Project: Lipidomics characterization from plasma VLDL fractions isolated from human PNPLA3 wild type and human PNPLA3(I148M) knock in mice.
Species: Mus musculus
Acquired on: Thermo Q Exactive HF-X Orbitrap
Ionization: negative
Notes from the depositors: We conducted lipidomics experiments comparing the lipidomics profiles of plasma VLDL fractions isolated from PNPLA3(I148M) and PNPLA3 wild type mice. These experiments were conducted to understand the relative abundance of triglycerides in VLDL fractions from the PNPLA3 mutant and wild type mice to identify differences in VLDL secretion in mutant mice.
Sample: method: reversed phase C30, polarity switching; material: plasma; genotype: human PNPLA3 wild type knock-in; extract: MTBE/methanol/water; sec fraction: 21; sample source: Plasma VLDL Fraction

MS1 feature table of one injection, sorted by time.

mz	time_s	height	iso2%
756.9453	1485	9.5e4	-
246.1210	1485	9.5e4	-
253.0891	1487	1.3e5	-
378.9185	1487	1.2e5	-
458.8946	1487	1.1e5	-
269.1400	1487	8.6e4	-
200.9189	1488	1.2e5	-
457.1670	1488	9.1e4	-
736.5861	1488	9.1e4	-
286.1159	1488	8.3e4	-
243.0603	1489	1.2e5	-
510.8821	1489	1.1e5	-
702.5885	1489	1.1e5	-
492.8561	1489	9.5e4	-
551.5415	1489	8.9e4	-
454.4353	1489	7.4e4	-
484.9550	1490	1.3e5	-
565.5571	1490	1.2e5	-
606.8489	1490	9.6e4	-
572.8881	1490	8.9e4	-
323.0360	1490	7.8e4	-
597.5457	1490	1.4e5	-
719.5871	1491	7.3e4	-
287.0695	1492	1.2e5	-
264.9346	1493	9.7e4	-
250.1599	1493	9.7e4	-
219.1095	1493	6.8e4	-
485.1620	1494	9.6e4	-
494.9709	1494	9.5e4	-
727.6013	1495	7.1e4	-
798.6068	1496	1.5e5	-
249.1497	1496	8.7e4	-
229.1078	1496	5.8e4	-
375.1642	1497	9.9e4	-
840.9454	1497	7.7e4	-
315.0820	1497	1.1e5	-
482.4661	1497	9.3e4	-
807.7806	1497	7.1e4	-
486.4238	1497	7.0e4	-
514.9221	1498	1.3e5	-
400.1088	1498	1.0e5	-
588.8359	1498	9.3e4	-
269.1400	1498	9.3e4	-
221.1544	1498	8.8e4	-
384.0837	1498	8.1e4	-
346.8722	1499	1.9e5	-
348.8701	1499	1.4e5	-
557.8341	1499	1.4e5	-
327.0930	1499	1.1e5	-
713.6212	1500	1.5e5	-
294.9533	1500	1.0e5	-
758.9441	1500	7.0e4	-
248.7303	1501	1.4e5	-
286.1161	1501	1.0e5	-
544.9671	1501	9.9e4	-
247.7949	1501	9.4e4	-
863.8424	1501	8.4e4	-
466.9444	1501	6.7e4	-
620.8649	1502	1.1e5	-
500.9063	1503	1.0e5	-
243.0603	1503	8.3e4	-
653.6082	1503	8.2e4	-
357.1163	1504	1.4e5	-
313.0465	1504	1.2e5	-
333.9385	1504	1.2e5	-
262.1236	1504	1.0e5	-
586.9036	1504	9.3e4	-
472.9360	1504	8.8e4	-
399.9601	1504	7.9e4	-
219.0985	1504	7.4e4	-
242.1763	1504	2.1e5	-
224.8792	1504	2.1e5	-
253.0890	1504	1.3e5	-
344.0910	1504	1.1e5	-
247.0940	1504	9.2e4	-
301.5256	1504	8.9e4	-
506.8716	1504	8.5e4	-
482.9577	1505	1.4e5	-
248.8295	1505	1.2e5	-
542.4862	1505	1.0e5	-
570.8899	1505	9.9e4	-
361.1485	1505	8.7e4	-
442.8947	1506	1.3e5	-
383.3534	1506	8.1e4	-
457.1668	1506	7.8e4	-
292.0901	1507	9.1e4	-
835.8123	1508	8.6e4	-
237.0878	1508	8.0e4	-
486.4241	1508	7.2e4	-
440.4192	1508	6.9e4	-
696.6588	1509	1.3e5	-
483.4428	1509	1.3e5	-
572.8878	1509	1.3e5	-
290.1109	1509	1.0e5	-
756.9456	1509	1.0e5	-
458.8946	1509	9.2e4	-
565.5577	1509	8.9e4	-
371.1688	1509	7.8e4	-
743.5953	1510	1.5e5	-
456.8980	1510	1.1e5	-
468.4510	1510	9.0e4	-
467.9481	1510	8.5e4	-
570.5174	1510	7.1e4	-
538.9261	1510	5.7e4	-
267.0105	1511	7.0e4	-
212.9877	1511	5.4e4	-
248.7304	1511	1.4e5	-
294.1795	1511	1.2e5	-
269.1401	1511	1.0e5	-
255.1097	1511	9.5e4	-
724.6899	1511	9.1e4	-
736.5862	1511	7.6e4	-
496.4824	1511	7.5e4	-
556.8722	1511	7.1e4	-
245.9890	1511	5.9e4	-
594.9637	1512	1.1e5	-
625.5771	1512	9.4e4	-
301.0767	1512	8.4e4	-
250.1599	1514	9.5e4	-
426.9512	1514	9.2e4	-
247.7949	1514	8.4e4	-
399.9602	1514	7.1e4	-
224.8764	1515	1.3e5	-
529.4721	1515	9.6e4	-
231.0483	1515	9.6e4	-
241.0946	1516	1.2e5	-
428.1015	1516	1.1e5	-
314.1089	1516	1.0e5	-
276.1037	1516	8.6e4	-
646.8563	1517	6.2e4	-
586.9037	1518	8.3e4	-
365.1350	1518	7.7e4	-
253.0888	1518	1.4e5	-
375.0982	1518	1.1e5	-
246.1211	1518	1.0e5	-
345.1032	1518	9.9e4	-
213.0991	1518	9.8e4	-
618.8686	1518	8.6e4	-
381.1510	1519	1.2e5	-
275.1368	1519	9.2e4	-
390.8709	1520	2.1e5	-
315.1425	1520	2.0e5	-
333.1534	1520	1.6e5	-
311.0977	1520	1.5e5	-
200.9191	1520	1.4e5	-
345.1532	1520	1.4e5	-
792.8612	1520	1.3e5	-
304.1266	1520	1.1e5	-
257.1254	1520	1.1e5	-
229.1307	1520	1.1e5	-
402.8851	1520	1.0e5	-
325.1135	1520	9.3e4	-
219.1095	1520	8.9e4	-
208.0725	1520	8.5e4	-
327.0927	1520	8.4e4	-
216.1124	1520	6.3e4	-
297.1688	1520	5.6e4	-
382.1350	1520	5.5e4	-
347.1687	1521	2.0e5	-
724.8743	1521	2.0e5	-
258.1211	1521	1.9e5	-
356.1194	1521	1.7e5	-
276.1313	1521	1.3e5	-
334.8980	1521	1.2e5	-
507.8767	1521	1.1e5	-
425.1407	1521	1.0e5	-
385.1468	1521	1.0e5	-
860.8471	1521	8.2e4	-
361.1485	1521	8.1e4	-
213.0491	1521	8.1e4	-
313.1132	1521	7.0e4	-
245.1255	1521	6.8e4	-
650.8682	1521	6.8e4	-
355.1372	1521	6.0e4	-
439.8889	1522	2.0e5	-
332.9222	1522	2.0e5	-
411.1617	1522	1.7e5	-
400.9097	1522	1.7e5	-
344.1192	1522	1.7e5	-
468.8976	1522	1.6e5	-
369.1532	1522	1.6e5	-
498.9166	1522	1.4e5	-
401.1413	1522	1.4e5	-
427.2063	1522	1.3e5	-
435.8942	1522	1.3e5	-
385.1846	1522	1.3e5	-
318.1420	1522	1.2e5	-
325.1634	1522	1.2e5	-
355.1742	1522	1.2e5	-
401.1794	1522	1.2e5	-
255.1099	1522	1.2e5	-
385.9393	1522	1.2e5	-
311.1480	1522	1.1e5	-
441.1719	1522	1.1e5	-
363.0041	1522	1.1e5	-
536.8848	1522	1.0e5	-
323.1476	1522	1.0e5	-
339.1790	1522	9.9e4	-
416.1907	1522	9.7e4	-
300.1316	1522	9.1e4	-
287.1478	1522	8.8e4	-
384.1143	1522	8.5e4	-
327.1790	1522	8.5e4	-
243.1026	1522	8.2e4	-
370.1353	1522	8.2e4	-
430.9915	1522	8.1e4	-
467.9480	1522	7.8e4	-
262.1172	1522	7.7e4	-
357.1898	1522	6.6e4	-
301.5238	1522	6.2e4	-
503.8824	1522	5.8e4	-
341.1582	1523	2.1e5	-
446.9062	1523	2.0e5	-
397.1459	1523	1.9e5	-
357.1530	1523	1.9e5	-
457.2173	1523	1.8e5	-
367.9071	1523	1.8e5	-
272.1369	1523	1.8e5	-
295.0162	1523	1.8e5	-
387.1639	1523	1.5e5	-
259.1051	1523	1.4e5	-
514.8936	1523	1.4e5	-
229.9159	1523	1.4e5	-
266.9104	1523	1.4e5	-
301.1635	1523	1.4e5	-
439.2063	1523	1.3e5	-
373.1477	1523	1.2e5	-
373.1847	1523	1.2e5	-
383.1686	1523	1.2e5	-
441.2219	1523	1.2e5	-
379.1504	1523	1.1e5	-
582.8811	1523	1.1e5	-
441.1354	1523	1.1e5	-
361.1848	1523	1.1e5	-
370.1848	1523	1.0e5	-
443.2019	1523	1.0e5	-
412.8525	1523	1.0e5	-
604.8726	1523	9.8e4	-
455.2017	1523	9.3e4	-
270.1212	1523	8.7e4	-
566.9038	1523	8.4e4	-
349.8753	1523	8.3e4	-
484.1777	1523	8.3e4	-
321.1320	1523	8.3e4	-
398.1789	1523	7.6e4	-
483.1957	1523	7.2e4	-
343.9951	1523	6.5e4	-
296.1354	1524	2.1e5	-
327.1427	1524	1.8e5	-
439.1564	1524	1.5e5	-
487.2279	1524	1.5e5	-
475.8087	1524	1.1e5	-
260.9163	1524	1.1e5	-
384.1643	1524	1.1e5	-
386.1798	1524	9.5e4	-
328.9041	1524	9.1e4	-
499.2277	1524	8.0e4	-
471.2321	1524	7.8e4	-
268.9076	1524	6.3e4	-
301.1526	1524	6.0e4	-
288.9367	1525	2.0e5	-
273.0847	1525	1.5e5	-
245.0891	1525	9.4e4	-
400.1953	1525	9.3e4	-
411.2116	1525	8.8e4	-
356.9246	1525	7.8e4	-
259.9361	1525	2.0e5	-
276.9735	1525	1.3e5	-
272.9594	1525	1.3e5	-
304.9143	1525	9.5e4	-
248.7295	1525	7.0e4	-
287.0695	1525	6.8e4	-
400.1081	1525	6.7e4	-
391.8715	1525	6.0e4	-
249.0046	1526	2.1e5	-
248.9450	1526	1.7e5	-
301.8889	1526	1.3e5	-
403.0931	1526	8.3e4	-
202.9287	1526	5.3e4	-
303.8870	1528	1.1e5	-
288.1403	1529	7.2e4	-
212.9790	1529	6.2e4	-
246.9603	1529	5.3e4	-
248.9410	1530	1.6e5	-
247.9834	1531	1.8e5	-
212.9105	1531	1.8e5	-
660.7105	1532	1.7e5	-
498.7860	1532	1.4e5	-
229.9373	1532	1.4e5	-
248.9371	1534	8.4e4	-
403.0933	1535	6.5e4	-
233.1256	1536	1.2e5	-
216.8795	1536	7.9e4	-
249.0016	1538	1.1e5	-
301.1635	1538	6.0e4	-
250.9813	1539	2.1e5	-
205.8394	1539	2.0e5	-
247.9832	1539	1.9e5	-
299.9192	1539	1.5e5	-
285.9092	1539	1.2e5	-
222.8781	1539	1.1e5	-
219.8783	1539	8.9e4	-
220.8775	1539	8.8e4	-
239.9029	1539	7.6e4	-
221.8787	1539	6.0e4	-
745.6111	1540	5.0e4	-
224.8790	1540	1.1e5	-
275.8798	1541	6.3e4	-
414.8899	1542	4.8e4	-
365.8844	1543	2.2e5	-
322.8873	1543	6.3e4	-
203.0599	1546	1.2e5	-
570.8474	1548	1.1e5	-
226.9177	1548	6.2e4	-
638.8354	1549	5.1e4	-
204.9565	1550	7.6e4	-
508.8765	1551	7.7e4	-
249.0503	1552	1.5e5	-
434.8722	1553	7.2e4	-
372.9017	1554	1.9e5	-
440.8893	1554	1.6e5	-
502.8603	1554	8.9e4	-
207.8364	1558	1.9e5	-
259.9360	1558	8.2e4	-
299.9195	1558	7.3e4	-
303.9141	1558	6.5e4	-
745.6113	1558	5.2e4	-
390.8710	1559	1.1e5	-
209.9264	1559	5.3e4	-
217.8653	1560	2.1e5	-
257.9394	1560	2.1e5	-
273.0341	1560	1.6e5	-
227.8940	1560	7.8e4	-
239.9497	1560	7.7e4	-
248.9405	1560	1.1e5	-
272.8990	1560	8.4e4	-
224.8778	1565	8.8e4	-
390.8710	1566	2.1e5	-
299.9191	1566	1.4e5	-
249.0423	1584	1.6e5	-
249.0017	1584	8.6e4	-
248.9051	1589	1.6e5	-
249.0502	1593	1.3e5	-
273.0342	1593	9.3e4	-
248.8501	1593	8.3e4	-
248.9975	1596	7.1e4	-
248.9056	1597	1.3e5	-
200.9191	1603	1.7e5	-
202.9180	1604	1.6e5	-
248.9495	1604	8.4e4	-
248.9451	1613	8.9e4	-
248.8968	1616	1.8e5	-
348.8585	1617	1.4e5	-
246.8527	1617	9.6e4	-
324.8690	1617	6.6e4	-
256.8811	1617	6.2e4	-
214.8791	1617	6.0e4	-
326.8659	1617	5.6e4	-
237.9305	1617	5.1e4	-
249.0021	1619	7.5e4	-
224.8752	1619	5.3e4	-
384.9358	1620	5.2e4	-
239.9029	1626	5.3e4	-
248.9449	1627	1.0e5	-
248.9973	1630	9.5e4	-
224.8788	1635	7.1e4	-
236.9298	1637	1.8e5	-
249.0059	1637	1.7e5	-
248.9494	1637	1.2e5	-
250.9808	1637	9.4e4	-
248.8502	1637	8.8e4	-
256.8812	1637	7.6e4	-
249.0415	1642	1.9e5	-
248.9401	1647	1.3e5	-
316.9484	1648	7.1e4	-
348.8585	1649	1.3e5	-
246.8528	1649	1.1e5	-
248.8502	1649	1.0e5	-
273.0341	1649	8.0e4	-
224.8746	1649	7.1e4	-
299.9190	1649	6.8e4	-
326.8656	1649	6.5e4	-
232.9318	1649	6.2e4	-
267.9195	1655	5.8e4	-
237.9306	1655	5.2e4	-
242.1764	1655	5.1e4	-
248.9494	1659	1.0e5	-
235.9193	1662	5.3e4	-
348.8826	1664	5.0e4	-
348.8573	1667	5.1e4	-
226.8008	1672	5.7e4	-
224.8953	1674	5.5e4	-
359.9031	1675	4.8e4	-
248.8973	1676	2.2e5	-
248.9973	1676	1.3e5	-
265.0715	1676	5.8e4	-
348.8584	1685	2.0e5	-
209.9264	1685	5.9e4	-
281.0837	1686	6.7e4	-
346.8844	1688	5.5e4	-
